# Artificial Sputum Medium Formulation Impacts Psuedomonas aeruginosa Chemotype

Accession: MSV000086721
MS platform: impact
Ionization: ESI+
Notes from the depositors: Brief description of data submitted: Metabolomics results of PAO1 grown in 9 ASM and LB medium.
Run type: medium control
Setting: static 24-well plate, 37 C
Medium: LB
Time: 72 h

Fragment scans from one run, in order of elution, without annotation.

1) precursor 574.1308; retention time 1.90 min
mz_array <- c(86.1016, 97.0278, 113.0761, 120.0841, 129.1015, 130.0495, 136.0615, 137.0639, 147.0798, 148.0602, 170.0566, 185.0564, 203.1052, 211.1439, 213.1233, 215.1409, 217.1336, 226.0864, 227.0681, 241.0700, 244.0932, 244.1310, 244.1689, 244.2804, 248.1492, 316.1899, 331.1639, 344.1258, 348.0664, 372.1553, 373.1294, 395.2014, 428.2217, 486.2706, 487.1775, 492.2846)
intensity_array <- c(40, 113, 43, 107, 71, 37, 1000, 52, 59, 33, 72, 45, 66, 89, 116, 53, 59, 57, 48, 38, 87, 65, 66, 37, 38, 49, 98, 34, 37, 90, 70, 35, 76, 46, 36, 38)

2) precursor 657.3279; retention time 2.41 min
mz_array <- c(70.0647, 101.0712, 110.0704, 126.0548, 152.0817, 183.1491, 195.1131, 217.1180, 218.1217, 235.1197, 245.1138, 266.1244, 280.1410, 290.1249, 308.1361, 314.1705, 315.1738, 332.1459, 335.6564, 336.1583, 363.1775, 363.6686, 364.1778, 377.6684, 392.1582, 440.7251, 482.7340, 573.3152, 576.3005, 597.3058, 597.8072, 598.3081, 639.3168, 639.8174, 648.3251, 657.3247)
intensity_array <- c(49, 44, 35, 31, 39, 47, 40, 412, 53, 98, 36, 50, 33, 42, 63, 1000, 128, 41, 87, 40, 121, 32, 39, 70, 42, 51, 36, 71, 58, 124, 93, 42, 90, 51, 34, 35)

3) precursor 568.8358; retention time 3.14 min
mz_array <- c(70.0643, 84.0799, 86.0964, 129.1017, 133.0602, 198.1249, 213.0872, 226.1175, 230.1130, 231.1166, 243.1351, 329.1820, 339.2018, 468.2446, 469.2486)
intensity_array <- c(120, 32, 42, 83, 67, 52, 159, 243, 1000, 74, 51, 31, 124, 171, 49)

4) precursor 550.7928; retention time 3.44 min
mz_array <- c(70.0644, 98.0605, 110.0693, 120.0806, 133.0603, 136.0764, 155.0824, 169.1345, 183.1493, 211.1451, 213.0886, 215.1402, 217.1331, 218.1368, 229.1546, 230.1139, 230.1596, 231.1171, 235.1442, 236.1472, 240.1723, 245.1298, 252.1352, 261.1223, 263.1373, 269.1642, 337.2234, 338.2292, 360.1956, 365.2197, 366.2235, 399.2048, 437.7385, 439.1959, 440.2024, 462.2682)
intensity_array <- c(205, 38, 30, 41, 109, 367, 220, 51, 354, 187, 155, 40, 210, 38, 324, 1000, 47, 132, 162, 45, 62, 126, 135, 37, 119, 42, 385, 101, 31, 207, 68, 73, 34, 117, 52, 36)

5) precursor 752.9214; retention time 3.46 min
mz_array <- c(70.0637, 101.0701, 115.0864, 173.1273, 198.1243, 212.1036, 215.1388, 216.1422, 226.1191, 229.1548, 230.1131, 244.1290, 308.1954, 316.1861, 324.1804, 340.1618, 341.1644, 344.1813, 357.1911, 409.2421, 425.2513, 453.2463, 454.2502, 522.2681, 537.3037, 540.2802, 610.3572, 620.3439, 625.3665, 635.3519, 636.3369, 637.3438, 638.3524, 639.3541, 653.3615, 654.3631)
intensity_array <- c(74, 43, 63, 70, 36, 40, 1000, 155, 210, 49, 65, 39, 71, 130, 35, 298, 55, 69, 39, 53, 75, 256, 66, 53, 85, 74, 53, 64, 49, 102, 91, 42, 166, 75, 296, 90)

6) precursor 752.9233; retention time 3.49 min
mz_array <- c(70.0645, 173.1287, 198.1240, 199.1067, 211.1438, 212.1034, 215.1390, 216.1422, 226.1190, 229.1547, 230.1145, 308.1982, 316.1884, 331.1617, 340.1616, 341.1653, 360.1968, 391.2332, 409.2434, 425.2523, 453.2466, 454.2476, 522.2690, 523.2517, 537.3009, 540.2809, 594.3672, 610.3557, 620.3386, 625.3680, 635.3541, 636.3404, 638.3503, 639.3527, 653.3632, 654.3636)
intensity_array <- c(113, 61, 44, 48, 61, 37, 1000, 150, 209, 53, 70, 94, 132, 59, 344, 43, 41, 67, 48, 99, 348, 104, 58, 36, 95, 65, 36, 38, 69, 43, 97, 83, 167, 77, 240, 100)

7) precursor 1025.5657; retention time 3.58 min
mz_array <- c(199.1441, 245.1144, 342.1830, 355.1586, 373.1721, 455.2670, 456.2664, 472.2932, 486.2625, 583.3243, 584.3259, 653.4019, 654.4046, 682.3917, 730.3766, 781.4610, 782.4633, 783.4678, 827.4286, 828.4330, 829.4379, 1025.5659)
intensity_array <- c(33, 64, 88, 40, 61, 127, 33, 43, 30, 329, 84, 75, 40, 46, 31, 435, 223, 52, 992, 458, 133, 1000)

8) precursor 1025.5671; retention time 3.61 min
mz_array <- c(245.1124, 342.1809, 355.1626, 373.1719, 455.2664, 583.3228, 584.3275, 653.4019, 654.3997, 682.3934, 781.4603, 782.4632, 783.4678, 827.4291, 828.4323, 829.4345, 1023.4859, 1025.5664)
intensity_array <- c(51, 61, 47, 64, 84, 315, 81, 93, 36, 46, 432, 176, 49, 1000, 418, 115, 32, 798)

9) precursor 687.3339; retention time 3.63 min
mz_array <- c(70.0648, 167.0820, 183.1487, 184.1084, 185.0934, 189.0877, 197.1275, 211.1434, 212.1037, 217.0817, 223.1572, 229.1546, 230.1570, 251.1508, 288.1197, 309.1468, 312.1903, 326.1741, 343.1984, 439.2921, 440.2503, 441.2546, 516.2090, 534.2188, 535.2263, 605.2566, 647.3021)
intensity_array <- c(134, 67, 65, 36, 54, 44, 34, 38, 173, 190, 50, 1000, 89, 57, 41, 53, 33, 34, 52, 49, 153, 49, 46, 140, 39, 33, 36)

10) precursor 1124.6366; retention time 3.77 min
mz_array <- c(342.1826, 344.1828, 454.2282, 455.2654, 472.2402, 472.2907, 473.2426, 486.2731, 583.3231, 584.3268, 585.3249, 653.4006, 654.4090, 682.3957, 781.4602, 782.4628, 783.4666, 926.4972, 927.5010, 928.5043, 1124.6355)
intensity_array <- c(58, 87, 36, 88, 107, 36, 31, 26, 254, 97, 26, 65, 30, 39, 437, 193, 46, 751, 370, 100, 1000)

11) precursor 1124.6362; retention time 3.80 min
mz_array <- c(199.1431, 342.1819, 344.1815, 454.2317, 455.2673, 456.2706, 472.2416, 583.3249, 584.3271, 585.3272, 653.4028, 682.3908, 781.4608, 782.4668, 783.4675, 909.4745, 926.4986, 927.5001, 928.5051, 929.5048, 1124.6351)
intensity_array <- c(27, 74, 94, 36, 83, 28, 86, 308, 98, 33, 68, 51, 476, 171, 62, 27, 848, 386, 147, 30, 1000)

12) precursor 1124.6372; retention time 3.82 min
mz_array <- c(342.1827, 344.1809, 455.2677, 472.2410, 472.2913, 473.2403, 555.3327, 583.3237, 584.3292, 585.3295, 653.4047, 654.4062, 682.3973, 781.4605, 782.4656, 783.4658, 829.4478, 926.4975, 927.5007, 928.5065, 1124.6355)
intensity_array <- c(73, 87, 87, 83, 34, 25, 25, 314, 115, 36, 81, 40, 65, 489, 215, 40, 28, 803, 348, 105, 1000)

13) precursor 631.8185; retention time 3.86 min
mz_array <- c(70.0645, 133.0608, 155.0821, 183.1491, 213.0870, 217.1333, 229.1549, 230.1133, 231.1157, 240.1702, 245.1273, 252.1343, 277.1556, 305.1483, 337.2231, 338.2237, 361.1763, 365.2176, 366.2219, 399.2025, 609.3391, 610.3454)
intensity_array <- c(134, 54, 96, 151, 117, 71, 51, 1000, 94, 37, 85, 56, 70, 53, 224, 49, 59, 162, 41, 77, 56, 33)

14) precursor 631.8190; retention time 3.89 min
mz_array <- c(70.0648, 114.0924, 133.0611, 136.0748, 155.0826, 183.1482, 184.1542, 211.1422, 213.0863, 217.1330, 229.1544, 230.1133, 231.1167, 232.1174, 234.1344, 235.1455, 245.1294, 252.1329, 259.1458, 277.1562, 287.1394, 305.1524, 313.1544, 337.2244, 338.2294, 361.1773, 365.2196, 366.2249, 399.2025, 402.2036, 486.2241, 549.2711, 609.3370, 610.3444)
intensity_array <- c(231, 32, 53, 43, 114, 116, 31, 37, 108, 109, 159, 1000, 75, 47, 30, 47, 86, 87, 41, 57, 44, 48, 34, 171, 61, 73, 100, 38, 98, 42, 44, 34, 104, 49)

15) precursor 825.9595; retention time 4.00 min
mz_array <- c(70.0653, 183.1133, 183.1480, 197.1277, 199.1085, 217.1346, 227.1038, 229.1182, 229.1548, 230.1151, 244.1285, 245.1301, 247.1256, 296.1946, 298.1779, 326.1721, 331.1647, 344.1821, 345.1857, 346.1864, 395.2715, 455.2701, 472.2942, 486.2748, 555.3357, 583.3247, 584.3279, 608.3444, 609.3505, 626.3479, 627.3495, 702.3650, 707.4114, 708.4115, 725.4193, 726.4279)
intensity_array <- c(59, 61, 139, 214, 147, 77, 256, 150, 121, 226, 80, 71, 94, 164, 64, 109, 119, 1000, 296, 65, 57, 108, 98, 62, 75, 371, 141, 92, 56, 183, 80, 68, 105, 74, 415, 141)

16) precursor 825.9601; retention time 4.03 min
mz_array <- c(70.0639, 101.0700, 169.1362, 197.1279, 199.1077, 209.0929, 217.1354, 227.1027, 229.1169, 230.1147, 242.1525, 244.1327, 247.1282, 280.1658, 296.1978, 326.1704, 331.1681, 342.1837, 344.1822, 345.1865, 395.2656, 430.2326, 455.2631, 472.2430, 472.2961, 486.2727, 527.2838, 583.3242, 584.3272, 608.3391, 626.3499, 627.3488, 707.4064, 708.4035, 725.4202, 726.4248)
intensity_array <- c(97, 113, 139, 240, 199, 95, 109, 765, 169, 416, 94, 110, 190, 99, 370, 95, 95, 95, 1000, 173, 231, 163, 178, 118, 153, 108, 124, 490, 262, 118, 163, 99, 316, 166, 597, 245)

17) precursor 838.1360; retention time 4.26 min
mz_array <- c(70.0638, 86.0958, 147.1116, 148.0600, 169.1326, 226.1233, 229.1538, 230.1134, 245.1143, 246.1181, 340.1635, 342.1802, 343.1847, 344.1803, 360.1978, 391.2294, 427.2669, 453.2461, 455.2686, 456.2659, 472.2569, 528.2854, 536.7977, 537.2963, 541.2692, 583.3262, 584.3239, 624.3856, 625.3702, 635.3452, 636.3456, 653.3615, 655.3694, 827.4351, 828.4416, 834.4728)
intensity_array <- c(132, 59, 59, 55, 59, 66, 88, 100, 1000, 228, 126, 204, 103, 57, 53, 84, 50, 198, 156, 88, 61, 49, 69, 64, 54, 298, 143, 57, 90, 62, 59, 258, 64, 139, 119, 62)

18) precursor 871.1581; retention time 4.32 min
mz_array <- c(72.0811, 136.0749, 173.1307, 199.1059, 201.1231, 226.1201, 227.1042, 229.1180, 245.1137, 296.1970, 314.1890, 340.1603, 342.1822, 344.1819, 345.1847, 357.1920, 399.2111, 405.2208, 453.2437, 454.2521, 455.2685, 472.2389, 472.2966, 537.3046, 540.2792, 555.3314, 583.3250, 584.3209, 593.3271, 620.3240, 635.3558, 636.3251, 653.3647, 654.3649, 682.3934, 834.4595)
intensity_array <- c(71, 58, 86, 124, 67, 135, 402, 105, 138, 101, 95, 127, 84, 1000, 185, 86, 62, 59, 121, 61, 238, 75, 95, 74, 79, 78, 482, 228, 59, 67, 153, 67, 265, 72, 92, 80)

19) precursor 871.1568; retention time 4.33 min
mz_array <- c(70.0660, 120.0799, 169.1307, 183.1147, 199.1093, 211.1469, 226.1191, 227.1033, 245.1190, 247.1272, 295.6940, 314.1879, 326.1721, 340.1660, 342.1860, 344.1817, 345.1850, 380.7201, 427.2716, 453.2495, 454.2392, 455.2690, 456.2198, 456.2618, 472.2943, 473.3034, 583.3224, 584.3292, 603.3052, 635.3490, 636.3546, 638.3522, 653.3649, 654.3668, 682.3880, 693.8924)
intensity_array <- c(95, 126, 83, 85, 251, 99, 151, 549, 182, 88, 81, 79, 106, 107, 219, 1000, 378, 81, 126, 233, 93, 281, 89, 86, 103, 86, 475, 174, 101, 174, 99, 199, 288, 134, 91, 119)

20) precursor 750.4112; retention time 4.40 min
mz_array <- c(120.0799, 195.1140, 200.1378, 209.0914, 217.1368, 230.1148, 242.1509, 243.1336, 244.1348, 245.1140, 246.1147, 247.1270, 263.1386, 270.1443, 296.1949, 304.1899, 325.1829, 342.1805, 343.1861, 354.1684, 358.2164, 362.1888, 383.2255, 409.2831, 451.2125, 454.2530, 455.2664, 472.2924, 486.2701, 488.2463, 577.3407, 583.3269, 584.3275, 610.3602, 638.3500, 639.3475)
intensity_array <- c(89, 87, 104, 183, 123, 90, 173, 102, 91, 1000, 160, 94, 155, 168, 99, 88, 85, 365, 155, 85, 94, 111, 124, 89, 89, 87, 143, 172, 88, 88, 95, 271, 156, 95, 173, 104)

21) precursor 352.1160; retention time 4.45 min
mz_array <- c(149.0674, 163.9790, 195.0039, 232.1348, 239.0965, 240.1005, 280.0957, 290.0150, 303.0925, 305.8482, 306.0859, 307.2315, 324.0908, 334.1041, 335.1776, 352.1142)
intensity_array <- c(63, 63, 52, 63, 53, 52, 53, 55, 58, 66, 52, 55, 55, 214, 56, 1000)

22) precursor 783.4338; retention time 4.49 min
mz_array <- c(70.0640, 84.0452, 120.0793, 129.0640, 171.1508, 195.1130, 197.1292, 199.1065, 200.1389, 201.1392, 227.1026, 230.1145, 242.1517, 245.1235, 247.1306, 270.1463, 296.1991, 308.1985, 309.1432, 326.1693, 342.1829, 344.1817, 345.1798, 346.1906, 362.1951, 391.2339, 409.2411, 427.2596, 454.2334, 455.2643, 486.2780, 523.2810, 555.3325, 583.3231, 584.3307, 638.3528)
intensity_array <- c(127, 109, 150, 86, 106, 106, 280, 249, 196, 83, 579, 97, 188, 88, 89, 89, 152, 139, 110, 111, 238, 1000, 97, 89, 107, 112, 104, 84, 97, 217, 102, 83, 110, 651, 158, 203)

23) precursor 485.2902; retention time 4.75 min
mz_array <- c(131.0853, 157.1043, 158.0831, 159.1173, 161.1316, 187.1495, 199.1470, 209.1311, 213.1259, 213.1643, 227.1445, 228.1475, 241.1970, 245.1896, 264.1588, 265.1991, 295.2451, 318.2139, 319.2432, 320.2470, 337.2528, 338.2564, 412.2835, 413.2895, 414.2935, 430.2968, 431.2930, 468.2425, 470.2884)
intensity_array <- c(34, 38, 63, 59, 40, 33, 78, 194, 32, 76, 120, 38, 50, 35, 31, 32, 43, 39, 124, 36, 448, 94, 1000, 313, 39, 96, 94, 40, 135)

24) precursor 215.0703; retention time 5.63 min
mz_array <- c(72.9358, 84.9976, 86.0564, 98.9756, 113.9645, 118.9666, 126.9674, 131.9335, 132.9625, 133.9295, 142.9568, 147.0468, 149.0924, 184.1129, 187.1223, 196.1113, 212.1071)
intensity_array <- c(213, 594, 203, 262, 233, 208, 287, 238, 198, 510, 203, 198, 188, 327, 188, 243, 1000)

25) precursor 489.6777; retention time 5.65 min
mz_array <- c(268.0968, 280.0654, 298.0769, 305.0801, 314.0854, 319.0969, 320.1023, 324.0574, 328.1020, 333.1116, 334.1154, 342.1170, 343.1221, 370.0972, 489.6771)
intensity_array <- c(345, 62, 35, 153, 106, 294, 36, 46, 252, 1000, 102, 651, 75, 77, 115)

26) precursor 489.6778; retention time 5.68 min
mz_array <- c(268.0963, 269.0993, 280.0656, 298.0767, 305.0811, 314.0848, 319.0967, 320.1005, 328.1020, 329.1037, 333.1120, 334.1151, 342.1176, 343.1191, 370.0981, 489.6794)
intensity_array <- c(291, 68, 75, 36, 127, 137, 290, 41, 287, 35, 1000, 103, 648, 62, 45, 177)

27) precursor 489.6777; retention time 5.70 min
mz_array <- c(268.0972, 269.1006, 280.0637, 305.0821, 314.0865, 319.0970, 320.1002, 328.1025, 333.1124, 334.1149, 342.1173, 343.1193, 370.0976, 489.6772)
intensity_array <- c(289, 57, 53, 155, 106, 347, 32, 253, 1000, 88, 596, 57, 65, 116)

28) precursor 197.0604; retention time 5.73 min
mz_array <- c(72.9426, 77.0376, 85.9409, 95.0512, 98.9750, 111.9856, 114.9456, 118.9204, 128.0476, 132.9593, 134.9607, 136.9311, 138.9708, 139.8872, 142.9612, 152.0542, 153.0489, 154.0730, 164.0782, 168.0682, 169.0759, 170.0587, 179.0598)
intensity_array <- c(222, 180, 163, 167, 377, 297, 159, 184, 180, 234, 314, 176, 163, 172, 305, 167, 163, 226, 176, 657, 1000, 172, 331)

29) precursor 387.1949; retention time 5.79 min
mz_array <- c(83.0510, 98.9843, 133.0661, 135.1137, 140.0679, 153.0965, 157.0585, 175.0167, 176.0231, 177.0204, 187.1511, 195.1075, 196.0500, 212.9885, 215.1367, 218.1361, 227.0473, 231.0766, 248.0228, 265.9999, 266.0696, 275.0659, 275.0969, 283.0816, 284.2596, 303.1180, 307.1188, 331.1345, 332.1360, 365.0596, 368.3879, 387.1918)
intensity_array <- c(63, 132, 47, 43, 76, 47, 90, 1000, 47, 46, 48, 51, 57, 47, 74, 54, 129, 223, 46, 48, 57, 145, 46, 48, 77, 50, 52, 607, 55, 48, 55, 96)

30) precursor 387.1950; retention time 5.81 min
mz_array <- c(83.0525, 95.0881, 98.9876, 102.0630, 133.0626, 134.0722, 135.0807, 161.1211, 163.0271, 175.0165, 183.0679, 193.0303, 211.0672, 231.0795, 275.0679, 313.8654, 331.1311, 332.1349, 387.1930)
intensity_array <- c(53, 48, 179, 45, 80, 49, 39, 52, 43, 1000, 47, 56, 42, 178, 240, 44, 730, 75, 119)

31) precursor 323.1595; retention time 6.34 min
mz_array <- c(99.9790, 102.0646, 104.9923, 109.1053, 112.0473, 120.9756, 157.8900, 158.8870, 158.9582, 160.9914, 165.0534, 181.1051, 184.0447, 209.1171, 223.9762, 224.9380, 234.0144, 247.0044, 279.1138, 321.1586, 323.1599)
intensity_array <- c(55, 80, 119, 66, 57, 98, 62, 95, 65, 72, 69, 73, 68, 155, 260, 66, 75, 63, 88, 63, 1000)

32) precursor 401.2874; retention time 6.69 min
mz_array <- c(87.9784, 98.9757, 117.0718, 121.1058, 152.0714, 154.1207, 161.0972, 181.0880, 200.1290, 201.0876, 233.0277, 256.9575, 267.0741, 269.9326, 283.2626, 285.1778, 296.2993, 299.0470, 299.1614, 318.1498, 339.9941, 401.2888)
intensity_array <- c(57, 42, 47, 67, 42, 54, 55, 47, 54, 42, 44, 42, 42, 51, 96, 47, 59, 55, 42, 45, 50, 1000)

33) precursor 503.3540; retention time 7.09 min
mz_array <- c(72.0807, 140.9972, 174.9401, 191.1127, 217.1231, 232.0641, 266.1078, 328.8901, 330.1478, 335.1266, 372.2658, 384.8979, 401.7731, 415.1904, 420.9905, 449.1688, 503.3541)
intensity_array <- c(24, 25, 19, 18, 22, 38, 18, 19, 18, 24, 19, 21, 21, 19, 17, 21, 1000)

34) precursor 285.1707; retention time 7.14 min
mz_array <- c(83.0855, 97.0664, 104.9830, 109.1024, 118.9996, 121.0129, 122.0158, 123.0129, 137.0071, 138.0110, 140.9973, 153.0057, 153.0611, 174.0937, 184.8937, 186.0499, 203.0886, 230.0813, 240.2249, 244.1649, 256.0994)
intensity_array <- c(45, 38, 51, 43, 145, 1000, 147, 64, 217, 40, 43, 78, 45, 37, 48, 54, 111, 53, 42, 39, 66)

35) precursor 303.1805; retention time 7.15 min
mz_array <- c(119.0019, 121.0143, 122.0144, 123.0125, 130.0486, 137.0081, 138.0062, 152.0752, 153.0059, 163.1155, 173.0485, 203.0914, 204.0921, 285.1705)
intensity_array <- c(71, 1000, 127, 62, 39, 397, 51, 45, 62, 35, 31, 292, 91, 72)

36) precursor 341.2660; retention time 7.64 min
mz_array <- c(105.0364, 116.9900, 169.0849, 184.1773, 204.1021, 239.1868, 240.2348, 260.9375, 261.2557, 317.2099, 327.2076, 341.2659)
intensity_array <- c(58, 101, 58, 58, 68, 47, 55, 52, 57, 47, 47, 1000)

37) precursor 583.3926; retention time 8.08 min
mz_array <- c(71.0854, 117.0903, 157.0209, 173.0005, 209.0817, 219.9831, 228.9792, 241.0676, 241.1284, 244.1301, 282.2893, 291.2200, 301.1410, 302.2436, 305.2480, 308.2065, 329.1637, 333.1952, 339.1589, 360.2858, 381.8547, 416.1789, 471.1998, 478.3354, 500.9387, 525.8952, 526.8998, 543.9101, 561.8204, 581.4000, 583.3946)
intensity_array <- c(36, 39, 48, 37, 33, 120, 41, 37, 46, 33, 35, 43, 40, 36, 46, 32, 36, 40, 34, 46, 45, 33, 35, 42, 33, 60, 61, 55, 46, 34, 1000)

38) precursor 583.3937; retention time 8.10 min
mz_array <- c(81.0707, 104.9928, 106.9879, 133.1006, 157.1119, 210.0824, 211.1637, 254.0458, 275.7419, 297.1364, 311.2898, 312.2665, 355.9308, 389.2447, 392.2528, 407.1586, 445.2870, 477.6783, 485.0979, 502.1841, 525.2659, 525.8968, 543.9282, 581.2529, 583.3946)
intensity_array <- c(91, 68, 37, 32, 44, 51, 40, 46, 35, 31, 40, 35, 33, 61, 32, 31, 40, 38, 33, 31, 40, 53, 78, 32, 1000)

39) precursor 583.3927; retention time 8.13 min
mz_array <- c(96.0438, 101.0953, 116.0589, 130.0454, 137.0916, 157.0449, 167.0095, 171.1174, 177.1208, 213.0687, 217.0629, 250.0324, 279.0851, 295.1642, 297.0551, 319.0042, 320.0427, 324.8598, 331.1983, 332.1962, 333.3044, 354.1186, 393.9665, 405.0711, 447.2971, 459.3156, 468.0963, 481.9128, 500.1857, 525.8975, 583.3917)
intensity_array <- c(28, 28, 30, 31, 41, 24, 24, 29, 34, 25, 24, 26, 28, 25, 33, 25, 31, 26, 25, 30, 30, 28, 27, 26, 38, 26, 26, 32, 24, 41, 1000)

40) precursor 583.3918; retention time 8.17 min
mz_array <- c(69.0691, 81.0305, 136.0555, 137.0564, 145.1058, 154.9660, 199.0925, 232.0596, 255.1567, 271.0458, 279.1929, 283.2876, 295.1967, 324.1393, 338.1012, 353.1888, 383.1391, 395.2640, 417.9926, 435.2684, 438.2657, 525.8993, 526.8937, 583.3938)
intensity_array <- c(53, 69, 48, 47, 86, 60, 51, 82, 46, 49, 48, 47, 48, 61, 49, 50, 56, 49, 51, 48, 51, 67, 84, 1000)
